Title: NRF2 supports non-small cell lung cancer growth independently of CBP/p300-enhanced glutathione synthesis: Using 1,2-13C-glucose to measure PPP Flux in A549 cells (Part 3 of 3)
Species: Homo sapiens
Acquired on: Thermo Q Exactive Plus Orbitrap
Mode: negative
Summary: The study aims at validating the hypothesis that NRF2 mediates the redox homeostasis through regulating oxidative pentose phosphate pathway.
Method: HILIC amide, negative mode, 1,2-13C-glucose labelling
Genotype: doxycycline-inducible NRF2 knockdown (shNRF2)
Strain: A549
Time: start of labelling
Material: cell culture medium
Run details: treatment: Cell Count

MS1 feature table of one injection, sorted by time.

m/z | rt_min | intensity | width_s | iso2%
99.925 | 0.11 | 1.1e5 | 1 | -
117.019 | 0.13 | 9.9e5 | 1 | -
91.029 | 0.13 | 9.7e5 | 1 | -
107.035 | 0.13 | 7.4e5 | 1 | -
145.051 | 0.13 | 4.9e5 | 1 | -
157.051 | 0.13 | 3.4e5 | 1 | -
143.035 | 0.13 | 3.3e5 | 1 | -
155.035 | 0.13 | 3.2e5 | 1 | -
115.920 | 0.13 | 3.0e5 | 1 | -
124.051 | 0.13 | 2.2e5 | 1 | -
119.024 | 0.13 | 1.6e5 | 1 | -
156.030 | 0.13 | 1.3e5 | 1 | -
123.019 | 0.13 | 9.4e4 | 2 | -
105.988 | 0.14 | 1.2e6 | 1 | -
85.998 | 0.14 | 7.5e5 | 1 | -
124.001 | 0.14 | 3.3e5 | 2 | -
232.975 | 0.14 | 2.5e5 | 1 | -
129.990 | 0.14 | 1.9e5 | 1 | -
112.998 | 0.14 | 1.6e5 | 2 | -
99.005 | 0.14 | 1.0e5 | 2 | -
136.025 | 0.14 | 7.8e4 | 4 | -
135.030 | 0.14 | 7.0e4 | 2 | -
127.000 | 0.14 | 1.1e6 | 2 | -
158.938 | 0.14 | 1.0e6 | 4 | -
114.935 | 0.14 | 8.8e5 | 1 | -
123.901 | 0.14 | 7.3e5 | 1 | -
257.939 | 0.14 | 5.2e5 | 3 | -
116.933 | 0.14 | 3.8e5 | 1 | -
75.007 | 0.14 | 2.7e5 | 3 | -
129.055 | 0.14 | 2.7e5 | 1 | -
134.864 | 0.14 | 2.7e5 | 2 | -
125.899 | 0.14 | 2.5e5 | 1 | -
137.023 | 0.14 | 2.2e5 | 1 | -
178.842 | 0.14 | 2.0e5 | 4 | -
213.055 | 0.14 | 1.9e5 | 1 | -
143.990 | 0.14 | 1.9e5 | 2 | -
159.938 | 0.14 | 1.7e5 | 7 | -
147.945 | 0.14 | 1.7e5 | 2 | -
148.906 | 0.14 | 1.6e5 | 4 | -
72.992 | 0.14 | 1.4e5 | 2 | -
74.023 | 0.14 | 1.4e5 | 1 | -
305.082 | 0.14 | 1.3e5 | 1 | -
66.008 | 0.14 | 1.3e5 | 2 | -
148.969 | 0.14 | 1.2e5 | 5 | -
135.044 | 0.14 | 1.1e5 | 2 | -
138.019 | 0.14 | 1.1e5 | 2 | -
127.896 | 0.14 | 9.9e4 | 1 | -
88.003 | 0.14 | 9.5e4 | 4 | -
122.024 | 0.14 | 9.0e4 | 4 | -
147.962 | 0.14 | 8.7e4 | 4 | -
116.034 | 0.14 | 8.7e4 | 2 | -
132.995 | 0.14 | 7.9e4 | 1 | -
136.998 | 0.14 | 7.9e4 | 4 | -
89.940 | 0.14 | 7.8e4 | 3 | -
256.810 | 0.14 | 7.2e4 | 1 | -
136.039 | 0.14 | 7.1e4 | 2 | -
167.009 | 0.14 | 6.9e4 | 3 | -
98.023 | 0.15 | 6.6e5 | 12 | -
339.904 | 0.15 | 5.8e5 | 3 | -
167.877 | 0.15 | 5.6e5 | 7 | -
169.877 | 0.15 | 4.3e5 | 6 | -
346.872 | 0.15 | 2.4e5 | 5 | -
370.916 | 0.15 | 2.3e5 | 3 | -
176.842 | 0.15 | 2.2e5 | 4 | -
95.024 | 0.15 | 1.8e5 | 13 | -
112.014 | 0.15 | 1.6e5 | 4 | -
348.870 | 0.15 | 1.6e5 | 4 | -
87.007 | 0.15 | 1.4e5 | 18 | -
259.936 | 0.15 | 1.3e5 | 4 | -
110.024 | 0.15 | 1.3e5 | 8 | -
136.862 | 0.15 | 1.3e5 | 2 | -
180.839 | 0.15 | 1.2e5 | 4 | -
248.851 | 0.15 | 1.2e5 | 2 | -
99.925 | 0.15 | 1.1e5 | 4 | -
166.014 | 0.15 | 1.1e5 | 5 | -
139.014 | 0.15 | 1.0e5 | 2 | -
153.030 | 0.15 | 1.0e5 | 4 | -
94.029 | 0.15 | 1.0e5 | 12 | -
562.874 | 0.15 | 9.9e4 | 4 | -
372.914 | 0.15 | 8.9e4 | 3 | -
126.055 | 0.15 | 8.6e4 | 8 | -
96.968 | 0.15 | 8.5e4 | 4 | -
201.849 | 0.15 | 7.0e4 | 4 | -
144.066 | 0.15 | 6.9e4 | 4 | -
154.014 | 0.15 | 6.8e4 | 4 | -
149.944 | 0.15 | 6.7e4 | 1 | -
119.016 | 0.15 | 1.0e6 | 2 | -
132.867 | 0.15 | 3.5e5 | 2 | -
139.998 | 0.15 | 1.6e5 | 3 | -
124.039 | 0.15 | 1.0e5 | 6 | -
155.873 | 0.15 | 1.0e5 | 2 | -
312.172 | 0.15 | 8.6e4 | 3 | -
183.102 | 0.15 | 7.6e4 | 4 | -
247.844 | 0.15 | 7.4e4 | 2 | -
202.987 | 0.16 | 5.8e5 | 48 | -
129.091 | 0.16 | 5.2e5 | 2 | -
249.098 | 0.16 | 4.2e5 | 3 | -
201.025 | 0.16 | 3.0e5 | 18 | -
135.019 | 0.16 | 2.4e5 | 9 | -
560.876 | 0.16 | 2.1e5 | 8 | -
223.019 | 0.16 | 1.7e5 | 7 | -
171.873 | 0.16 | 1.7e5 | 3 | -
125.899 | 0.16 | 1.3e5 | 3 | -
111.019 | 0.16 | 1.2e5 | 9 | -
111.008 | 0.16 | 1.2e5 | 6 | -
348.042 | 0.16 | 1.2e5 | 2 | -
165.030 | 0.16 | 1.0e5 | 3 | -
285.271 | 0.16 | 6.9e4 | 3 | -
139.039 | 0.16 | 6.8e4 | 4 | -
119.034 | 0.16 | 1.2e6 | 2 | -
85.028 | 0.16 | 2.1e5 | 15 | -
278.000 | 0.16 | 2.1e5 | 41 | -
99.019 | 0.16 | 1.7e5 | 20 | -
114.018 | 0.16 | 1.7e5 | 9 | -
471.943 | 0.16 | 1.2e5 | 13 | -
82.040 | 0.16 | 1.1e5 | 2 | -
169.874 | 0.16 | 1.0e5 | 4 | -
113.034 | 0.16 | 1.0e5 | 4 | -
178.839 | 0.16 | 9.6e4 | 3 | -
369.878 | 0.16 | 9.0e4 | 1 | -
192.883 | 0.16 | 2.0e5 | 5 | -
190.883 | 0.16 | 1.8e5 | 9 | -
112.003 | 0.16 | 1.0e5 | 4 | -
128.009 | 0.16 | 1.0e5 | 3 | -
116.971 | 0.16 | 8.6e4 | 4 | -
102.063 | 0.16 | 7.7e4 | 3 | -
284.990 | 0.16 | 7.2e4 | 2 | -
134.046 | 0.17 | 2.7e5 | 18 | -
249.843 | 0.17 | 9.8e4 | 3 | -
87.019 | 0.17 | 9.7e4 | 4 | -
181.025 | 0.17 | 7.1e4 | 3 | -
112.039 | 0.17 | 1.8e5 | 6 | -
128.034 | 0.17 | 1.5e5 | 16 | -
188.971 | 0.17 | 1.4e5 | 9 | -
154.050 | 0.17 | 6.8e4 | 12 | -
156.000 | 0.18 | 2.5e5 | 7 | -
248.998 | 0.18 | 9.2e4 | 5 | -
69.008 | 0.18 | 1.2e6 | 2 | -
248.847 | 0.18 | 4.9e5 | 6 | -
158.988 | 0.18 | 1.1e5 | 8 | -
314.930 | 0.18 | 9.6e4 | 5 | -
169.086 | 0.18 | 8.4e4 | 8 | -
125.034 | 0.18 | 6.9e4 | 4 | -
235.953 | 0.19 | 9.2e5 | 44 | -
156.944 | 0.19 | 7.1e4 | 5 | -
143.107 | 0.20 | 5.1e5 | 6 | -
131.070 | 0.20 | 6.7e4 | 3 | -
127.075 | 0.20 | 1.5e5 | 18 | -
87.044 | 0.21 | 8.8e5 | 6 | -
337.236 | 0.21 | 8.0e4 | 5 | -
606.851 | 0.21 | 8.8e4 | 17 | -
208.072 | 0.21 | 8.1e4 | 5 | -
135.970 | 0.22 | 9.8e5 | 6 | -
101.023 | 0.22 | 2.0e5 | 31 | -
71.013 | 0.22 | 2.0e5 | 7 | -
141.091 | 0.22 | 1.5e5 | 20 | -
60.031 | 0.22 | 1.5e5 | 7 | -
60.014 | 0.22 | 1.1e5 | 6 | -
85.003 | 0.22 | 4.6e5 | 12 | -
63.991 | 0.22 | 1.2e5 | 13 | -
60.019 | 0.23 | 2.2e5 | 3 | -
72.008 | 0.23 | 3.0e5 | 13 | -
96.008 | 0.23 | 2.4e5 | 7 | -
68.013 | 0.23 | 1.8e5 | 20 | -
135.970 | 0.24 | 1.0e6 | 2 | -
127.000 | 0.24 | 7.9e5 | 1 | -
249.100 | 0.24 | 5.1e5 | 7 | -
327.087 | 0.24 | 1.1e5 | 38 | -
313.931 | 0.24 | 3.1e5 | 41 | -
86.023 | 0.24 | 3.0e5 | 14 | -
119.946 | 0.24 | 2.7e5 | 9 | -
248.948 | 0.24 | 1.0e5 | 7 | -
171.831 | 0.24 | 7.1e4 | 3 | -
101.060 | 0.25 | 1.0e6 | 25 | -
137.035 | 0.25 | 9.6e4 | 9 | -
237.950 | 0.25 | 8.5e4 | 5 | -
142.050 | 0.25 | 7.1e4 | 16 | -
87.044 | 0.25 | 8.1e5 | 5 | -
129.091 | 0.25 | 7.0e5 | 6 | -
73.028 | 0.26 | 1.1e6 | 7 | -
119.016 | 0.26 | 1.0e6 | 2 | -
118.029 | 0.26 | 1.5e5 | 7 | -
116.971 | 0.26 | 1.3e5 | 2 | -
125.023 | 0.26 | 6.7e4 | 4 | -
115.039 | 0.26 | 3.5e5 | 10 | -
96.008 | 0.26 | 1.9e5 | 21 | -
113.060 | 0.26 | 1.5e5 | 12 | -
127.000 | 0.27 | 9.3e5 | 1 | -
115.075 | 0.27 | 8.6e5 | 26 | -
179.037 | 0.27 | 7.8e5 | 25 | -
129.091 | 0.27 | 7.0e5 | 1 | -
248.990 | 0.27 | 2.7e5 | 47 | -
109.039 | 0.27 | 1.5e5 | 36 | -
394.844 | 0.27 | 6.8e4 | 12 | -
425.123 | 0.27 | 1.6e5 | 30 | -
178.842 | 0.27 | 1.0e5 | 2 | -
220.995 | 0.27 | 8.7e4 | 3 | -
100.039 | 0.27 | 8.4e4 | 9 | -
248.998 | 0.27 | 8.4e4 | 3 | -
266.078 | 0.27 | 7.9e4 | 13 | -
146.907 | 0.28 | 1.4e5 | 5 | -
197.092 | 0.28 | 1.1e5 | 9 | -
248.846 | 0.28 | 5.1e5 | 6 | -
255.196 | 0.28 | 7.8e4 | 22 | -
61.971 | 0.29 | 1.3e5 | 4 | -
116.971 | 0.29 | 9.1e4 | 2 | -
185.081 | 0.29 | 7.5e4 | 5 | -
100.003 | 0.30 | 1.0e5 | 15 | -
105.045 | 0.30 | 1.4e5 | 13 | -
61.989 | 0.30 | 8.0e4 | 2 | -
129.091 | 0.31 | 7.8e5 | 6 | -
162.939 | 0.31 | 8.8e4 | 19 | -
310.902 | 0.31 | 7.8e4 | 8 | -
60.019 | 0.31 | 2.0e5 | 2 | -
323.961 | 0.31 | 8.2e4 | 12 | -
225.186 | 0.32 | 1.3e5 | 16 | -
248.944 | 0.32 | 8.9e4 | 7 | -
267.233 | 0.32 | 8.1e4 | 21 | -
127.000 | 0.33 | 7.9e5 | 2 | -
298.060 | 0.33 | 8.9e4 | 12 | -
135.970 | 0.33 | 1.0e6 | 8 | -
119.016 | 0.34 | 1.1e6 | 8 | -
249.100 | 0.34 | 5.4e5 | 6 | -
346.260 | 0.34 | 8.9e4 | 4 | -
87.019 | 0.34 | 7.6e4 | 4 | -
73.028 | 0.34 | 8.5e5 | 80 | -
248.998 | 0.34 | 1.2e5 | 3 | -
116.971 | 0.34 | 9.3e4 | 4 | -
369.097 | 0.36 | 7.0e4 | 17 | -
127.000 | 0.36 | 1.0e6 | 2 | -
91.029 | 0.36 | 8.1e5 | 11 | -
156.000 | 0.36 | 2.7e5 | 109 | -
155.107 | 0.37 | 1.4e5 | 73 | -
292.946 | 0.37 | 8.6e4 | 11 | -
157.122 | 0.37 | 5.2e5 | 29 | -
232.925 | 0.37 | 2.2e5 | 40 | -
86.023 | 0.37 | 1.8e5 | 8 | -
249.002 | 0.37 | 8.4e4 | 12 | -
287.984 | 0.37 | 8.3e4 | 14 | -
249.970 | 0.37 | 7.9e5 | 139 | -
354.086 | 0.38 | 1.3e5 | 25 | -
302.055 | 0.38 | 1.3e5 | 44 | -
171.065 | 0.38 | 1.1e5 | 2 | -
129.091 | 0.38 | 7.6e5 | 16 | -
248.846 | 0.38 | 5.2e5 | 5 | -
146.907 | 0.38 | 1.2e5 | 4 | -
174.954 | 0.39 | 9.2e4 | 2 | -
117.055 | 0.41 | 7.8e4 | 7 | -
66.017 | 0.41 | 1.5e5 | 16 | -
135.019 | 0.41 | 1.5e5 | 7 | -
172.957 | 0.42 | 8.9e5 | 49 | -
119.016 | 0.42 | 1.0e6 | 2 | -
173.003 | 0.42 | 1.4e5 | 43 | -
159.914 | 0.43 | 8.5e4 | 3 | -
116.971 | 0.44 | 1.2e5 | 5 | -
91.029 | 0.45 | 7.3e5 | 17 | -
249.100 | 0.45 | 5.0e5 | 6 | -
160.934 | 0.45 | 1.7e5 | 46 | -
328.071 | 0.46 | 1.1e5 | 9 | -
297.957 | 0.46 | 7.7e4 | 23 | -
288.909 | 0.47 | 9.6e4 | 10 | -
66.017 | 0.48 | 1.4e5 | 3 | -
135.970 | 0.48 | 1.1e6 | 4 | -
248.846 | 0.48 | 5.1e5 | 9 | -
248.944 | 0.48 | 1.0e5 | 5 | -
127.000 | 0.49 | 9.3e5 | 7 | -
97.039 | 0.49 | 1.4e5 | 41 | -
146.907 | 0.49 | 1.2e5 | 3 | -
126.904 | 0.49 | 1.8e5 | 27 | -
154.946 | 0.49 | 1.6e5 | 40 | -
130.956 | 0.49 | 1.2e5 | 8 | -
398.124 | 0.49 | 1.1e5 | 31 | -
187.046 | 0.49 | 1.0e5 | 13 | -
310.902 | 0.49 | 7.2e4 | 23 | -
180.037 | 0.49 | 6.9e4 | 45 | -
112.954 | 0.50 | 6.7e4 | 12 | -
127.000 | 0.51 | 8.1e5 | 2 | -
236.953 | 0.51 | 3.3e5 | 45 | -
135.970 | 0.52 | 1.1e6 | 3 | -
248.956 | 0.52 | 3.0e5 | 51 | -
95.980 | 0.52 | 8.6e4 | 5 | -
249.097 | 0.53 | 3.5e5 | 2 | -
268.094 | 0.53 | 7.9e4 | 2 | -
119.016 | 0.53 | 1.0e6 | 2 | -
147.011 | 0.54 | 1.4e5 | 28 | -
256.961 | 0.54 | 1.1e5 | 34 | -
146.907 | 0.54 | 1.1e5 | 4 | -
248.998 | 0.55 | 1.1e5 | 14 | -
144.110 | 0.55 | 7.7e4 | 2 | -
272.883 | 0.56 | 2.7e5 | 43 | -
86.023 | 0.56 | 1.6e5 | 13 | -
248.933 | 0.56 | 8.7e4 | 6 | -
211.170 | 0.56 | 8.4e4 | 13 | -
121.013 | 0.56 | 7.0e4 | 9 | -
134.046 | 0.56 | 1.7e5 | 27 | -
166.022 | 0.57 | 1.3e5 | 26 | -
250.981 | 0.58 | 8.6e4 | 6 | -
135.970 | 0.59 | 1.0e6 | 1 | -
117.927 | 0.60 | 6.5e5 | 28 | -
249.100 | 0.60 | 5.1e5 | 6 | -
119.016 | 0.60 | 1.1e6 | 5 | -
195.905 | 0.60 | 2.5e5 | 44 | -
116.971 | 0.60 | 1.1e5 | 6 | -
248.948 | 0.60 | 9.4e4 | 9 | -
381.113 | 0.60 | 7.3e4 | 3 | -
179.037 | 0.60 | 7.4e5 | 5 | -
196.994 | 0.60 | 2.6e5 | 43 | -
169.877 | 0.60 | 2.0e5 | 1 | -
564.130 | 0.61 | 6.7e4 | 2 | -
460.104 | 0.61 | 1.0e5 | 3 | -
119.016 | 0.62 | 9.5e5 | 2 | -
185.060 | 0.62 | 8.7e4 | 3 | -
397.108 | 0.62 | 1.0e5 | 3 | -
140.985 | 0.63 | 3.4e5 | 43 | -
135.970 | 0.63 | 9.9e5 | 2 | -
314.995 | 0.63 | 7.8e4 | 18 | -
305.082 | 0.64 | 5.3e5 | 3 | -
232.979 | 0.64 | 1.8e5 | 10 | -
62.984 | 0.64 | 7.4e4 | 3 | -
249.104 | 0.64 | 2.5e5 | 2 | -
286.912 | 0.65 | 1.4e5 | 37 | -
116.971 | 0.65 | 1.2e5 | 3 | -
95.980 | 0.65 | 9.2e4 | 2 | -
138.019 | 0.65 | 1.2e5 | 3 | -
306.085 | 0.65 | 8.4e4 | 3 | -
127.000 | 0.66 | 7.0e5 | 2 | -
248.851 | 0.66 | 1.8e5 | 1 | -
135.970 | 0.67 | 1.1e6 | 2 | -
132.922 | 0.67 | 1.0e5 | 11 | -
135.044 | 0.67 | 7.8e4 | 2 | -
219.007 | 0.67 | 7.0e4 | 3 | -
127.000 | 0.68 | 9.5e5 | 2 | -
129.091 | 0.68 | 6.3e5 | 5 | -
248.994 | 0.68 | 1.5e5 | 7 | -
209.934 | 0.68 | 1.1e5 | 9 | -
112.998 | 0.68 | 7.2e4 | 4 | -
118.926 | 0.68 | 2.1e5 | 40 | -
173.957 | 0.68 | 1.1e5 | 35 | -
135.044 | 0.68 | 7.9e4 | 2 | -
175.000 | 0.68 | 7.7e4 | 2 | -
121.028 | 0.69 | 6.4e5 | 9 | -
248.846 | 0.69 | 5.2e5 | 11 | -
213.055 | 0.69 | 4.4e5 | 3 | -
210.931 | 0.69 | 2.8e5 | 44 | -
146.907 | 0.69 | 1.5e5 | 3 | -
294.982 | 0.69 | 9.7e4 | 2 | -
248.944 | 0.69 | 8.7e4 | 2 | -
135.970 | 0.70 | 1.1e6 | 2 | -
157.122 | 0.70 | 5.0e5 | 17 | -
135.944 | 0.70 | 1.4e5 | 10 | -
604.851 | 0.70 | 8.2e4 | 3 | -
248.998 | 0.71 | 1.1e5 | 5 | -
113.060 | 0.71 | 8.6e4 | 5 | -
273.883 | 0.71 | 7.6e4 | 5 | -
178.842 | 0.71 | 7.4e4 | 18 | -
136.025 | 0.72 | 6.9e4 | 17 | -
129.091 | 0.73 | 5.9e5 | 4 | -
249.101 | 0.73 | 5.2e5 | 7 | -
62.003 | 0.73 | 1.2e5 | 3 | -
121.943 | 0.73 | 1.2e5 | 25 | -
116.971 | 0.73 | 1.1e5 | 3 | -
127.000 | 0.73 | 9.6e5 | 6 | -
119.946 | 0.74 | 3.0e5 | 32 | -
126.904 | 0.74 | 1.8e5 | 11 | -
208.934 | 0.75 | 6.7e5 | 43 | -
136.990 | 0.75 | 1.7e5 | 43 | -
248.952 | 0.75 | 1.6e5 | 40 | -
119.016 | 0.75 | 1.0e6 | 2 | -
143.020 | 0.75 | 8.9e4 | 3 | -
213.982 | 0.76 | 2.1e5 | 59 | -
116.971 | 0.76 | 1.1e5 | 4 | -
196.903 | 0.76 | 1.0e5 | 2 | -
95.951 | 0.76 | 9.0e4 | 10 | -
365.267 | 0.76 | 7.0e4 | 14 | -
281.983 | 0.76 | 9.0e4 | 6 | -
129.018 | 0.76 | 7.0e4 | 9 | -
249.002 | 0.76 | 7.5e4 | 7 | -
119.016 | 0.77 | 9.6e5 | 2 | -
63.991 | 0.78 | 1.0e5 | 6 | -
137.939 | 0.78 | 6.9e4 | 13 | -
248.994 | 0.78 | 1.4e5 | 6 | -
122.024 | 0.79 | 2.5e5 | 1 | -
122.024 | 0.81 | 4.8e5 | 2 | -
137.985 | 0.81 | 8.4e4 | 6 | -
572.432 | 0.81 | 7.0e4 | 2 | -
127.000 | 0.81 | 9.0e5 | 3 | -
273.127 | 0.81 | 4.4e5 | 4 | -
99.925 | 0.81 | 9.7e4 | 11 | -
105.959 | 0.82 | 5.0e5 | 2 | -
192.911 | 0.82 | 9.4e4 | 35 | -
321.211 | 0.82 | 2.4e5 | 3 | -
473.282 | 0.82 | 2.4e5 | 3 | -
98.948 | 0.82 | 2.2e5 | 3 | -
274.125 | 0.82 | 6.8e4 | 2 | -
100.945 | 0.83 | 7.5e4 | 2 | -
172.142 | 0.83 | 6.9e4 | 18 | -
279.164 | 0.83 | 1.1e5 | 3 | -
439.113 | 0.83 | 1.2e5 | 3 | -
339.200 | 0.84 | 7.3e5 | 3 | -
350.125 | 0.84 | 1.7e5 | 3 | -
